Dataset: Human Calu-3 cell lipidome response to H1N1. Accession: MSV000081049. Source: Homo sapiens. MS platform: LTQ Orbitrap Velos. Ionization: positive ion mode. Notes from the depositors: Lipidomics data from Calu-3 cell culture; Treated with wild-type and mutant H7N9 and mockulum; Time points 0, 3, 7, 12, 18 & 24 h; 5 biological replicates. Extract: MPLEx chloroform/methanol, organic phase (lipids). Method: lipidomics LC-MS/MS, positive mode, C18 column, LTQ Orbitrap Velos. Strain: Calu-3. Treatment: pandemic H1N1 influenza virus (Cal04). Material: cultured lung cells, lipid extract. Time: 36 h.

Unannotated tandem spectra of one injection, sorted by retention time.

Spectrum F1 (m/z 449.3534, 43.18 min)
99.0942 131
141.0570 539
142.1878 410
143.1262 84
149.0488 67
167.2162 51
289.1313 432
290.2397 999
291.2137 954
308.2324 78
309.2221 210
393.2289 50
431.5050 44
436.1901 32

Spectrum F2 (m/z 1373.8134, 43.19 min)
897.2748 124
916.2664 316
922.5730 201
948.5729 136
974.9777 446
1022.5183 440
1052.9824 96
1090.6104 291
1092.6649 115
1220.1166 194
1283.4160 999
1311.4279 161
1313.4526 280
1335.4302 205
1342.4258 231
1351.1930 264
1357.4138 164
1366.4182 885

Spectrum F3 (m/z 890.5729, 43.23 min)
153.1735 44
170.0273 55
184.0739 126
243.1527 53
272.2668 48
283.8763 52
286.9897 999
287.9933 118
301.8225 54
324.1229 54
360.4201 47
378.4318 52
442.4156 50
476.1193 55
655.1133 45
776.4460 54
805.2020 54
826.9986 50

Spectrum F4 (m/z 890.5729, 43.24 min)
286.9246 999
288.0375 435
431.6847 125
571.1578 103
572.4391 111
627.0042 217
628.0875 104
630.5363 184
708.9436 88
710.5570 88
745.6448 173
756.5084 77
769.1118 161
803.3860 209
830.5724 160
854.7112 97
857.8086 207
862.7257 93
870.3451 87
871.5488 74
872.6178 595
881.2810 144

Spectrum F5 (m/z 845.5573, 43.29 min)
184.0729 252
195.0052 31
252.2679 85
253.2727 42
255.2300 32
264.2680 999
265.2715 687
282.2780 131
283.0167 54
283.2825 50
287.2336 33
503.4986 34
505.5183 49
521.5112 65

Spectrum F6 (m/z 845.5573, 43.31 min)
256.2640 44
264.2211 645
282.9720 92
491.4917 44
502.6024 390
503.5983 892
504.3870 98
505.2600 285
507.4218 54
520.6357 287
521.6088 999
563.6135 67
585.7084 306
633.3853 49
683.7264 147
695.2003 45
723.7306 102
747.6143 54
758.4296 67
786.0676 89
809.8267 122
827.7018 108

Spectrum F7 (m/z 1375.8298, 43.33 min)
695.3732 261
700.5988 218
701.8681 569
741.7953 640
845.7800 211
858.6798 700
885.3798 686
957.8973 999
990.8220 698
1038.8064 305
1128.6769 159
1135.5344 187
1257.7161 300
1285.8076 401
1311.5580 230
1322.2468 332
1334.4778 845
1339.7316 372
1353.6604 452
1358.0129 275
1359.5168 409
1366.4398 738

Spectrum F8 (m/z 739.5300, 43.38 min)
155.0217 200
195.0939 52
205.1536 64
211.0240 280
219.2271 40
247.3040 166
265.2982 845
285.2494 198
303.2418 585
321.2707 299
339.2689 58
401.2871 321
419.3511 222
420.3537 70
457.3677 272
458.3431 77
475.3912 330
529.5825 160
603.6735 999
604.5990 266
683.5262 78
721.6593 55

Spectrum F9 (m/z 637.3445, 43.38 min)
184.0729 352
185.0769 109
186.0774 50
243.0176 38
255.0784 45
281.1293 83
282.1328 70
311.1401 179
312.1439 166
337.1916 101
338.1955 133
367.2025 227
368.2061 337
375.1114 146
376.1150 127
385.2117 50
386.2162 88
394.0896 33
431.1741 662
432.1774 999
526.1802 116
582.2427 256

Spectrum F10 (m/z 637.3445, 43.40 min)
173.1812 41
184.0827 129
297.2266 82
298.2121 77
311.2658 80
315.0671 42
337.2616 48
353.2547 79
354.3253 159
367.2110 88
368.2538 84
375.1905 278
376.1106 365
418.2318 110
431.2135 625
432.2171 861
433.2773 116
514.5358 150
581.4155 93
582.3199 999
620.6552 64
621.4478 71

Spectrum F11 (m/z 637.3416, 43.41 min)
184.0728 263
185.0766 45
255.0779 23
281.1290 40
311.1400 93
337.1915 61
353.1861 17
367.2028 152
375.1114 83
385.2140 31
393.0867 16
431.1740 483
525.1769 44
581.2403 123
637.3408 999

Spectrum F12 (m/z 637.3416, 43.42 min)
367.2430 65
375.1260 213
417.2164 36
431.2070 665
525.2385 75
581.3725 999

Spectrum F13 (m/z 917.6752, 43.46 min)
208.1902 40
255.8889 40
286.0930 38
286.9897 999
358.0117 37
433.2832 41
582.9860 37
593.4846 36

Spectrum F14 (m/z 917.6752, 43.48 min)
286.9616 501
469.3229 461
470.2807 999
471.4389 404
543.2274 34
647.2968 56
648.3555 37
653.4248 47
657.6632 41
819.6602 61
835.6132 77
843.3252 49
857.5480 74
859.4592 48
899.4827 101
900.5479 88
908.6995 34

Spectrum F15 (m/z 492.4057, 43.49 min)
211.2216 56
228.1267 110
264.3118 239
448.4962 61
450.3812 131
462.2852 70
464.2180 32
474.4840 999

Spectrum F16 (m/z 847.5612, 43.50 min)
120.9660 317
124.0368 52
184.0730 166
222.0131 999
223.0166 103
264.2682 73
265.2704 124
266.2752 30
339.2888 224
389.3049 142
411.2856 84
459.2482 90
509.2611 126
648.5063 139

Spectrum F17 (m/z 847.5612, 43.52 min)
183.9618 83
222.0060 511
264.3314 107
339.4218 143
459.2554 620
478.5484 154
483.5065 121
503.6996 110
509.3391 999
521.5712 85
523.8269 204
586.6249 99
587.5854 128
626.6956 192
647.5431 177
648.6722 511
684.8159 134
699.2921 169
701.6448 192
746.5714 825
788.6263 105
791.4822 131

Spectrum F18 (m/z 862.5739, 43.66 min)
238.0498 153
505.2327 207
506.2852 321
520.6339 180
558.2382 179
560.6888 116
580.2697 260
592.3336 74
597.2275 59
677.7721 61
681.5540 80
700.6561 181
708.5305 76
761.6339 179
775.6721 123
788.4342 182
804.6049 81
805.5128 84
817.9659 105
830.6576 65
844.6830 999
845.5479 143

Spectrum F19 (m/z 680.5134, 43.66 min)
184.0729 999
185.0766 274
186.0773 131

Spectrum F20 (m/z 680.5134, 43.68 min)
184.0773 999
185.0644 330
186.0952 169
263.2413 38
311.3705 63
329.1830 45
419.2639 49
429.3289 32
493.5350 34
498.2239 51
518.3871 40
531.9973 98
540.3335 39
563.8081 42
574.3115 43
609.4728 34
623.4291 56
628.2380 53
637.8240 89
649.5404 62
663.2557 132

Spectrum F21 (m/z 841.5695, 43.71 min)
262.3069 67
463.5360 85
483.8508 90
485.1311 152
502.4398 59
503.2975 60
519.2410 74
545.4247 62
558.3558 70
601.1331 81
656.6325 140
658.5303 119
700.4810 102
741.7872 54
767.5769 999
781.8403 124
783.6201 65
797.5635 102
815.3336 70
823.6117 857
824.7017 201
827.7769 79

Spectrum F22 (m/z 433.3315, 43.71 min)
98.9841 999
149.0230 43
208.9527 235
210.9497 320
212.9464 37
320.9185 61
322.9161 44

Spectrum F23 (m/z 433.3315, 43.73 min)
99.1379 39
141.1375 44
210.9710 94
245.0956 32
247.2956 32
289.3513 45
319.2004 211
320.9300 999
321.9010 108
323.0126 941
324.1230 177
343.0392 37
345.1188 98
377.0857 45
389.3318 51
405.3415 66
417.4820 53
419.0147 72

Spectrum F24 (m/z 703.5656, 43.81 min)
184.0197 999
468.3628 31
494.5375 51
515.4334 40
522.4365 31
536.5270 36
554.7242 33
630.2181 45
685.5403 138

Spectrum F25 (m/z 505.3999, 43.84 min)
124.9482 194
160.0553 151
238.1335 97
307.3791 279
338.2791 370
345.1799 152
373.1813 195
417.1420 215
429.4435 107
487.5483 999
488.4714 194
490.3203 259

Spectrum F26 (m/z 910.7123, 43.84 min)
99.9449 32
137.1526 35
184.0736 107
283.0182 999
284.0217 158
318.9963 37
335.6821 39
336.8910 36
371.4190 42
450.6941 36
451.6906 37
566.1874 43
628.5331 140
650.4507 118
677.6130 35
733.5672 45
778.5820 42
883.0942 40

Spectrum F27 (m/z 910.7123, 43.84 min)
282.9781 336
284.0154 83
628.6904 129
649.5485 179
650.6257 999
651.6218 62
668.5505 60
850.7557 41
892.7146 39

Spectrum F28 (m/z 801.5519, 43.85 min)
184.0760 563
219.0723 348
306.8762 125
362.3914 173
389.2686 155
433.1334 170
460.3678 308
462.4221 302
503.2559 228
528.3696 138
565.4861 110
585.8024 130
594.7371 147
602.4550 113
635.3808 151
703.6624 181
716.3774 142
741.5872 320
742.5754 364
765.6577 117
783.5645 999
784.5642 202

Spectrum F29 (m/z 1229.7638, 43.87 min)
689.2948 66
691.2538 62
742.7449 112
770.4736 109
810.3743 68
831.9448 150
844.4705 76
846.7373 66
863.5511 117
925.4122 57
929.5787 65
943.7750 80
1008.8921 235
1025.6963 148
1026.9620 215
1049.6580 93
1118.5212 115
1155.6699 70
1193.8138 74
1197.5945 100
1208.7063 124
1211.7789 999

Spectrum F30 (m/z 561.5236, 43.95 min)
155.1165 328
169.1016 119
221.1831 109
225.2141 580
263.2561 251
281.2168 999
286.0487 66
289.2742 155
307.2578 227
309.2603 94
319.3168 132
321.3373 212
337.2074 199
341.1624 109
448.4693 65
465.5254 81
501.5084 133
511.4217 70
525.6179 103
533.1959 68
543.4677 681
544.3915 185

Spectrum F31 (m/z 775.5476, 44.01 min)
183.9912 999
185.0513 352
321.3746 95
339.4039 262
353.2583 292
413.1895 93
472.2655 76
497.3868 138
513.3569 130
518.4567 126
519.4952 140
549.3883 79
575.5831 65
603.9424 190
612.7808 168
622.5128 206
641.4417 66
716.5187 156
718.5603 115
725.6420 140
732.6447 73
757.8427 590

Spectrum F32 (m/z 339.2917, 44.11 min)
95.0656 95
107.0899 35
109.1213 103
121.0434 126
123.1339 82
125.0877 33
135.0152 225
137.0955 64
149.1466 152
151.1844 77
153.1294 54
163.0921 113
165.1931 55
177.1604 62
191.2101 49
247.1723 473
265.2092 999

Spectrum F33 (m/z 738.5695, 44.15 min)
155.0335 92
159.0483 46
175.1789 38
177.1292 63
184.0241 89
211.0065 138
247.2266 238
265.2349 484
285.2290 123
303.2152 470
321.3079 167
387.2027 42
401.3374 305
419.3517 142
457.3423 207
475.3898 294
476.2245 46
529.5824 54
603.5838 999
640.4863 70
683.4982 74
720.1719 37

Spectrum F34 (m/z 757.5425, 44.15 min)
95.0854 34
135.1161 36
149.0446 116
155.0101 188
167.0545 32
184.0728 999
185.0767 178
186.0774 105
207.9974 41
221.0833 79
225.0427 43
239.0957 34
265.2522 40
281.0510 106
299.0604 126
339.2885 277
341.0172 53
344.9771 32
355.0687 66
359.0283 130
415.0357 58

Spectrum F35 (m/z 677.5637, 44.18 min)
184.0868 999
307.1347 99
339.2678 165
386.1824 119
387.2101 71
455.4619 244
504.5273 109
553.5031 108
587.3787 352
620.4819 288

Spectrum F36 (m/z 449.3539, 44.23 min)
85.1048 83
86.0232 43
141.0807 523
142.0818 391
143.1287 86
149.0338 41
149.9402 41
289.1656 397
290.1108 876
291.1878 999
308.2541 95
309.1272 134
431.4218 42
432.3951 39

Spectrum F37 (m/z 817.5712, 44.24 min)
95.9796 47
107.9554 45
124.0148 49
126.8295 45
184.0728 999
185.0764 104
186.7928 49
219.1742 209
233.7381 46
243.2283 49
288.0176 52
365.3858 53
370.4074 54
397.0605 51
438.7872 47
454.8306 53
461.7786 49
479.1339 50
513.1324 44
594.4546 48
787.6635 50
800.3412 48

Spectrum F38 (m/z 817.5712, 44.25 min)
185.0848 158
237.2425 153
443.4136 160
461.1991 186
467.4889 387
497.1798 199
550.4993 231
562.4055 257
576.3340 230
578.4429 354
589.2921 320
596.4606 154
629.4769 281
634.5278 149
655.6982 185
701.7853 241
719.5018 426
757.5325 942
758.7186 268
759.7211 317
785.4414 222
799.5587 999

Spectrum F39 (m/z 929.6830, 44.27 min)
287.0453 120
469.3916 477
470.9586 78
483.4000 999
506.4655 78
665.5083 204
669.6348 294
687.4884 346
689.1954 96
714.7356 103
749.3193 107
767.6711 128
822.5465 101
831.8142 116
844.5708 665
870.8192 128
871.6974 153
885.6586 147
897.7163 202
900.6165 92
911.7070 521
912.5226 122

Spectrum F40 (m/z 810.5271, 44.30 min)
372.3679 285
413.0621 197
414.0918 414
463.3808 207
512.3422 291
546.3622 277
597.6219 360
603.6200 409
625.7062 334
640.5697 196
696.6230 258
701.6962 625
712.8239 436
751.0569 438
751.6893 327
764.8158 239
766.6659 193
767.2936 254
781.8049 263
782.4431 134
792.7391 999
801.9598 131

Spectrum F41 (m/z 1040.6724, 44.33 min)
484.4127 100
522.2562 550
716.6494 241
798.2346 413
886.4888 625
891.4844 569
920.8955 601
981.4905 999
994.6367 841
998.8849 448
1005.4296 314
1008.9871 551
1022.9218 447

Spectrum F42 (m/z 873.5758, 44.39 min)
222.1132 52
505.2176 42
509.3399 42
531.7057 57
548.5928 56
591.4656 84
611.5856 210
612.6082 246
613.6755 999
679.4690 47
688.6104 345
706.8336 43
717.7618 57
759.9949 55
772.1942 74
775.6273 92
813.6274 44
814.6418 63
817.5537 61
837.1442 66
855.5020 170
856.5402 72

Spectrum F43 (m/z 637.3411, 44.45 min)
281.1988 30
311.1085 50
337.1634 34
353.1721 59
367.1996 136
375.0781 429
385.2061 37
417.1802 42
431.1736 999
581.2737 316

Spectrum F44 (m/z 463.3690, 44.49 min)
85.0507 471
141.1419 613
142.1856 534
155.0769 409
156.1547 397
207.1987 232
289.2841 421
290.3081 832
291.2170 760
303.1385 443
304.1393 578
305.2531 838
307.2372 189
308.1689 630
309.1052 278
322.2209 247
323.2224 801
351.1919 392
403.3028 216
407.2235 176
445.5319 999
446.3882 454

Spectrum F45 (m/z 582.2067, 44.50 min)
237.1082 424
287.8211 66
311.1189 124
355.1481 74
371.0540 133
380.6889 58
406.4148 85
428.1494 407
442.1617 364
442.8094 93
447.3576 56
522.3948 159
523.3756 126
525.3239 902
526.3044 999
533.2091 881
539.4091 74
541.4708 66
552.5414 85
563.5183 419
564.4675 84
565.6873 118

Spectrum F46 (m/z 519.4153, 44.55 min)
141.1732 144
179.0234 131
231.1296 156
233.9987 107
264.2461 149
277.2590 147
281.1143 143
297.0493 124
357.3278 192
363.3218 113
384.1656 132
434.7617 371
443.2790 163
457.7872 140
459.2800 173
474.8446 637
476.5783 156
484.5927 222
501.5805 476
502.4587 999
504.2177 134
511.1399 602

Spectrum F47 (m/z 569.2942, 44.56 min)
401.1064 200
457.1686 999
513.2314 139

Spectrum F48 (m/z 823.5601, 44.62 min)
120.9662 227
124.0376 44
144.1617 31
184.0730 291
222.0134 999
223.0167 134
305.9815 33
332.8701 31
339.2887 164
365.3044 138
382.9760 35
386.1691 76
387.1695 51
459.2474 105
485.2651 74
602.5244 122
604.3373 33
605.3398 72
624.5054 86
748.2758 32

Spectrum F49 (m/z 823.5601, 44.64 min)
222.0017 506
386.1120 561
387.3791 123
457.3264 139
459.1959 459
485.3516 597
487.2276 89
595.4953 87
602.5737 118
604.3299 356
605.3501 999
638.7690 248
651.8032 191
725.5890 255
739.5232 95
763.6163 197
764.6696 99
765.4362 154
767.4879 189
780.5817 99
805.5510 95
814.3203 111

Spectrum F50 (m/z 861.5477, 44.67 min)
282.9557 999
284.0514 220
285.0257 193
503.3615 36
505.2302 75
577.5131 35
578.6959 148
579.6377 276
599.5524 88
600.5925 106
601.5939 260
619.6113 65
621.5225 36
623.4100 40
662.5548 71
671.5779 42
681.7268 45
699.3605 122
843.4102 177
844.3176 69

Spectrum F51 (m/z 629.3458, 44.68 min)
131.1014 406
145.0576 466
177.0113 422
203.2066 404
207.1496 324
223.1711 659
227.1285 593
235.2194 332
249.2128 337
256.1339 372
271.1000 716
288.3172 584
290.9388 420
338.2443 528
340.3138 447
341.3372 377
345.3749 999
346.3331 885
371.3667 555
373.3583 648
392.4383 517
573.2505 890

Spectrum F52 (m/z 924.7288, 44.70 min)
298.9597 77
358.1409 91
371.2878 229
427.3025 90
481.2546 68
488.2688 186
595.3600 111
612.3434 93
613.2371 78
660.3600 101
663.5601 156
664.5213 999
665.4545 455
669.4504 69
682.5325 208
683.5181 102
706.5427 333
823.4812 76
864.5153 86
880.6663 86
906.7540 138
907.7146 136

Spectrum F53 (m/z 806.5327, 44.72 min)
184.0084 18
219.2501 18
241.1005 26
335.3601 17
370.2369 213
588.3452 445
589.3776 17
599.6688 16
607.5548 136
687.6133 28
688.5911 19
705.5679 39
747.4862 30
788.7461 31
806.5251 999

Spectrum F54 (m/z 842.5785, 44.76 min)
309.2291 62
388.3132 50
499.2102 39
499.8484 39
576.8513 97
583.5343 55
585.4304 56
641.6333 49
659.4846 92
726.5985 51
730.0481 75
740.8445 76
768.3142 54
782.3392 71
783.7566 94
786.5823 81
796.5216 48
806.9766 80
808.1224 42
824.3998 137
825.8318 67
842.5721 999

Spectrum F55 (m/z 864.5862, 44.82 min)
183.9259 69
269.1870 67
526.3103 143
540.8585 98
578.3273 155
580.4814 156
604.5780 182
607.6660 266
634.8877 81
645.6187 112
665.5776 81
679.3531 264
696.5160 73
763.6455 171
777.5243 70
793.4454 77
802.4945 67
804.8339 253
808.4340 85
832.6685 86
846.6307 999
847.5593 223

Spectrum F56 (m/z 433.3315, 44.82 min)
98.9842 999
208.9527 231
210.9497 336
212.9463 41
320.9183 64
322.9153 39

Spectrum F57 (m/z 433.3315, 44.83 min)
208.9994 98
210.9374 55
275.1095 70
289.1344 77
293.1148 34
318.8321 92
320.9228 999
322.2079 64
322.9529 763
343.0462 58
345.0874 65
359.3983 30
377.3841 31
382.2888 44
387.4038 42
415.4351 129
416.2066 62
419.8475 57

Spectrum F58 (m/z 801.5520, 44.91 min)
183.9898 999
219.1473 527
339.2963 116
460.3499 93
461.3127 88
462.3589 83
464.3227 86
489.3314 87
519.4009 123
523.4191 91
602.4299 87
618.6477 114
655.2805 81
672.7758 160
673.4084 92
728.5717 96
742.7043 133
745.4791 146
755.7727 92
782.5178 97
783.6716 452
784.6619 286

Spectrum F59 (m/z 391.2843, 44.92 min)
155.1118 109
177.1048 297
179.0725 155
195.2173 577
237.1388 218
264.8464 289
267.1967 335
314.0283 283
331.3700 293
363.1380 575
373.3533 999

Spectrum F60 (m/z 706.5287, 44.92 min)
184.0730 999
185.0766 231
186.0773 109

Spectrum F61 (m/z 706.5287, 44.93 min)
183.9859 999
185.0055 270
186.0851 133

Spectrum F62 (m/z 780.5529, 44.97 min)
184.1439 627
437.3433 89
441.4184 112
442.2960 33
465.2178 90
499.2269 26
585.0293 24
590.2977 95
597.5709 165
640.3328 38
664.8295 67
708.1829 221
721.4564 142
724.3530 146
762.5330 130
763.5791 46
780.5432 999

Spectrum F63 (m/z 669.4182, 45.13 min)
308.1898 187
311.3779 538
312.2502 165
313.8166 271
401.4045 156
464.9882 244
481.5105 364
489.4883 231
549.2953 214
553.5759 207
557.0292 287
569.5275 213
570.7365 422
571.7698 294
579.4177 165
611.4887 999
613.3228 710
622.4896 542
627.1332 201
633.6678 204
637.3965 329
651.6243 282
